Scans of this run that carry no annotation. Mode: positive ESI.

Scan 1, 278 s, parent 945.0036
135.0025; 706
205.0951; 483
226.1208; 577
251.1537; 800
374.1742; 447
375.1951; 518
526.1955; 483
554.2762; 706
657.7581; 847
668.1913; 776
683.1936; 483
700.3151; 529
767.8009; 494
770.7817; 706
771.2183; 635
814.3511; 1000
884.6571; 471
944.9982; 1000

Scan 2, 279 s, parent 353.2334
121.0680; 582
135.0140; 520
196.9185; 651
212.9212; 612
215.2154; 651
223.1023; 589
244.8693; 512
250.9389; 550
254.8754; 535
254.9111; 512
262.9491; 558
272.8908; 1000
281.8765; 558
291.9012; 604
299.9065; 969
302.9043; 574
312.9102; 946
329.8932; 542

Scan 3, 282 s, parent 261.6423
97.9927; 301
129.0390; 306
134.9415; 454
162.0119; 315
162.9404; 412
164.9702; 282
171.0697; 306
176.9237; 292
180.9463; 333
198.9643; 287
200.9256; 940
201.9097; 292
202.9177; 324
218.9378; 1000
236.9488; 903
244.1349; 361
254.9574; 671
258.8760; 301

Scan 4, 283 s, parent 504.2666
207.0521; 505
230.9314; 908
231.0615; 541
277.1053; 523
316.8610; 532
327.8879; 523
332.8800; 560
348.8887; 523
367.8987; 697
368.9034; 624
370.3459; 642
398.8503; 1000
402.3257; 514
416.0412; 532
417.8130; 505
423.0363; 505
502.2554; 652
502.4639; 899

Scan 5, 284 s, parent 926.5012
187.1016; 321
204.0902; 268
226.1268; 239
245.1154; 287
479.1863; 215
654.3631; 254
659.9803; 220
752.7106; 340
773.6963; 349
793.1312; 211
806.1934; 321
824.4174; 211
825.7380; 206
848.7199; 258
922.0155; 1000
923.0232; 823
924.0241; 507
926.5118; 493

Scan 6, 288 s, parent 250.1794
97.9966; 474
112.9954; 588
114.9181; 456
134.9377; 438
140.9588; 614
155.0586; 482
155.9272; 562
158.9312; 474
177.0190; 518
178.9174; 553
184.0003; 518
196.9380; 447
198.9171; 482
209.0904; 623
209.9517; 526
212.9760; 447
216.9239; 474
234.9378; 1000

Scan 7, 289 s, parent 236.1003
97.9927; 486
144.9180; 507
153.9552; 403
157.0205; 444
169.9237; 403
172.9710; 521
173.9540; 583
179.1064; 528
184.9843; 451
190.9282; 556
191.9435; 875
195.9066; 424
195.9339; 507
196.9548; 562
198.9905; 500
216.9277; 674
218.9455; 1000
231.9306; 417

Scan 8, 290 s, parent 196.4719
109.0780; 250
113.9387; 196
116.9366; 203
129.9812; 221
134.9456; 225
138.9533; 486
139.9516; 301
152.9537; 196
156.9630; 790
157.9617; 203
159.9514; 203
164.9689; 210
166.9559; 199
169.0195; 170
174.9735; 1000
182.9409; 207
183.9382; 250
194.9104; 221

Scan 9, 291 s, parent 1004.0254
186.0740; 384
302.1427; 393
311.1269; 330
322.0616; 393
354.1798; 339
416.2198; 393
443.2227; 536
645.0342; 500
771.1630; 509
788.6536; 438
808.2799; 428
841.1473; 491
853.7193; 536
891.1151; 402
896.2615; 607
912.6251; 322
943.9962; 1000
945.0106; 420

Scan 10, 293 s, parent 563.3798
172.0655; 100
173.0616; 100
296.1979; 110
317.1587; 92
330.3576; 86
370.8826; 110
375.7234; 98
391.7852; 87
395.4866; 98
402.8409; 84
406.8292; 83
428.8771; 87
433.9367; 118
444.8330; 119
470.8279; 84
479.8661; 109
485.3663; 100
563.3824; 1000

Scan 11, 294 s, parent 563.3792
294.2214; 110
342.2332; 127
368.8460; 89
370.8844; 156
378.8391; 95
389.3780; 116
390.8285; 93
400.1133; 114
423.0363; 137
442.4855; 99
448.3617; 105
475.2343; 99
477.3322; 101
481.7907; 105
486.8186; 131
493.1580; 108
499.1959; 101
563.3822; 1000

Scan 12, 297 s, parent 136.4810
97.9907; 364
106.0644; 464
116.9289; 518
117.9319; 536
117.9784; 164
120.0814; 600
120.9410; 464
121.0888; 1000
124.9683; 236
131.9193; 245
133.9766; 754
134.9452; 955

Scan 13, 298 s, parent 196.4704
113.9409; 287
117.9330; 117
120.9541; 139
128.0304; 153
136.9379; 139
138.0651; 148
138.9520; 290
140.9541; 148
144.9947; 126
147.0534; 145
150.9622; 117
156.9624; 298
162.9506; 188
174.9728; 1000
175.9714; 128
192.9561; 191
192.9920; 126
194.9130; 120

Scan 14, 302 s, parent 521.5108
184.0651; 486
295.0858; 477
341.2398; 459
350.8861; 523
392.4236; 514
397.4743; 578
400.8222; 495
406.8493; 459
421.8337; 651
429.9906; 440
454.8240; 440
455.8475; 449
463.8238; 578
480.4549; 642
484.8008; 1000
498.4980; 688
498.9869; 486
508.5056; 514

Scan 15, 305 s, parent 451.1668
140.9895; 513
229.0752; 452
236.9769; 574
260.9295; 496
296.9107; 548
331.1336; 504
331.8822; 652
335.8496; 530
339.2904; 487
340.4021; 487
350.8728; 1000
352.3357; 461
381.8666; 557
387.8754; 678
392.9126; 496
409.8374; 478
422.0340; 478
446.8501; 513

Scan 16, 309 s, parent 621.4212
104.1059; 114
158.9663; 112
173.0983; 145
223.1112; 119
324.8606; 128
359.8790; 119
382.9057; 152
393.9864; 107
445.1605; 161
465.7245; 125
470.2753; 141
479.1601; 168
509.7900; 128
517.9059; 125
519.2883; 130
540.0046; 157
552.0996; 143
621.4247; 1000

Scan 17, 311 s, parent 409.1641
123.9758; 177
203.9168; 153
217.0206; 185
225.9083; 229
233.9383; 161
239.9642; 158
241.9259; 207
254.9174; 153
260.9134; 174
273.9604; 180
292.9065; 243
295.9068; 163
312.9233; 174
318.8594; 191
332.8657; 177
351.8727; 169
370.8809; 283
409.1643; 1000

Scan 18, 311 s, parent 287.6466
104.1038; 504
106.0849; 573
113.1371; 547
158.0342; 539
177.0826; 539
180.9597; 496
184.0751; 504
215.9489; 513
218.0010; 547
220.9937; 667
223.9278; 547
226.9085; 974
227.9530; 564
230.9284; 940
230.9526; 504
232.9379; 504
252.9543; 504
262.9325; 1000

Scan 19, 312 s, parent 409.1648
123.1153; 171
190.0807; 183
195.0906; 166
212.1172; 163
232.9386; 163
245.8638; 191
283.3553; 219
289.9121; 180
296.8867; 362
310.9182; 199
311.8926; 163
316.8494; 197
319.9186; 166
327.8843; 171
352.8731; 287
359.8773; 202
370.8927; 393
409.1627; 1000

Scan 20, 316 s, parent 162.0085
97.9572; 428
106.9517; 346
108.9617; 564
110.9610; 534
116.9293; 1000
120.0784; 368
120.0998; 421
120.9409; 376
122.0211; 391
124.9772; 428
127.9381; 459
133.9797; 481
134.9393; 722
135.1006; 910
138.9528; 474
146.0920; 474
149.0317; 391
156.9663; 384

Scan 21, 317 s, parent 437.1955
195.0684; 222
239.1602; 222
282.9367; 237
284.8716; 214
298.8790; 206
302.9008; 296
323.8391; 245
333.3268; 253
335.9298; 237
336.0101; 218
339.2024; 249
340.9053; 222
349.2159; 241
356.3555; 222
360.3188; 230
360.8819; 222
368.3760; 230
437.1965; 1000

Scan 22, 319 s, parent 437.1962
140.1401; 369
187.1533; 438
243.8582; 488
271.9349; 369
275.8875; 356
282.8463; 375
288.3487; 394
296.1705; 500
320.8987; 450
330.3973; 419
336.3203; 431
340.4204; 494
342.3952; 538
358.8394; 363
358.8658; 387
375.3801; 381
410.3573; 394
437.1925; 1000

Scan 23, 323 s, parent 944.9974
362.1041; 677
388.2478; 554
478.1891; 830
768.6394; 954
782.9798; 554
799.1735; 646
811.6897; 461
816.4595; 492
822.3672; 492
832.6552; 539
837.6761; 539
843.1746; 523
845.9855; 615
846.6223; 723
846.7324; 846
853.6553; 1000
876.6663; 877
890.5864; 492

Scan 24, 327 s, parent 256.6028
87.0197; 300
107.0848; 474
119.0834; 360
123.0380; 271
128.9906; 275
135.0804; 1000
140.9201; 409
142.0454; 275
156.0415; 259
169.0549; 263
170.0534; 267
198.9141; 405
215.0385; 279
217.9304; 364
222.9180; 300
223.0042; 283
234.9410; 737
240.9363; 316

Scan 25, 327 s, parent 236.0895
98.9763; 447
99.9886; 1000
107.0917; 426
128.9870; 454
137.0287; 447
151.1138; 433
155.9644; 440
157.9241; 489
165.0481; 440
170.9644; 503
173.9293; 433
175.9456; 532
180.9382; 468
187.9410; 447
192.9367; 752
196.9631; 475
200.9478; 426
210.9478; 454

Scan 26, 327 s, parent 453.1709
186.9546; 533
232.9288; 430
249.0163; 486
299.9052; 682
329.8911; 477
343.8145; 439
346.1469; 719
348.8552; 1000
350.3847; 551
352.8837; 505
357.3744; 598
362.8798; 430
364.8588; 477
366.9526; 738
376.8816; 551
388.2949; 589
397.3593; 458
409.8656; 495

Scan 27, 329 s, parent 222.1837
100.9522; 410
101.9534; 417
104.0125; 346
125.9849; 340
134.9434; 1000
135.9418; 353
140.9593; 910
142.9625; 429
153.9750; 558
154.9074; 404
158.9709; 833
170.9630; 391
176.9802; 686
178.9839; 481
185.9301; 365
194.9110; 346
199.9997; 359
200.9437; 487

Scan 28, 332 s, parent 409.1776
129.1001; 160
146.0318; 160
256.8822; 415
267.1319; 206
271.9021; 168
274.8967; 251
292.9052; 177
300.8779; 203
314.8626; 315
316.8558; 270
322.8943; 222
334.8636; 259
352.8690; 246
354.2023; 206
359.8845; 171
370.8838; 356
407.2147; 163
409.1790; 1000

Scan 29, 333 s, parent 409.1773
279.1199; 290
281.1786; 233
294.8799; 393
312.9092; 290
314.8565; 294
316.8519; 313
320.1749; 275
341.2618; 244
342.2552; 252
348.8775; 248
350.2133; 244
350.8836; 1000
352.8795; 405
355.8598; 233
365.8555; 305
366.8611; 248
370.8811; 485
409.1788; 870

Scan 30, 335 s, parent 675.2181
113.0610; 139
264.9764; 167
283.1309; 164
341.1516; 148
343.1173; 175
437.1973; 489
464.2525; 137
502.8309; 188
554.3419; 153
564.3013; 153
564.8640; 139
595.7993; 156
614.1863; 287
615.9175; 164
616.1805; 1000
617.1785; 465
619.1668; 167
636.2141; 145

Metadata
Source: Homo sapiens
Mass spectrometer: maXis
Preparation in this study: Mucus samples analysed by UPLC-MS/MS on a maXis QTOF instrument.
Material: sinus mucus
Project: CF sinusitis samples
Tags: cystic fibrosis, sinusitis, sputum
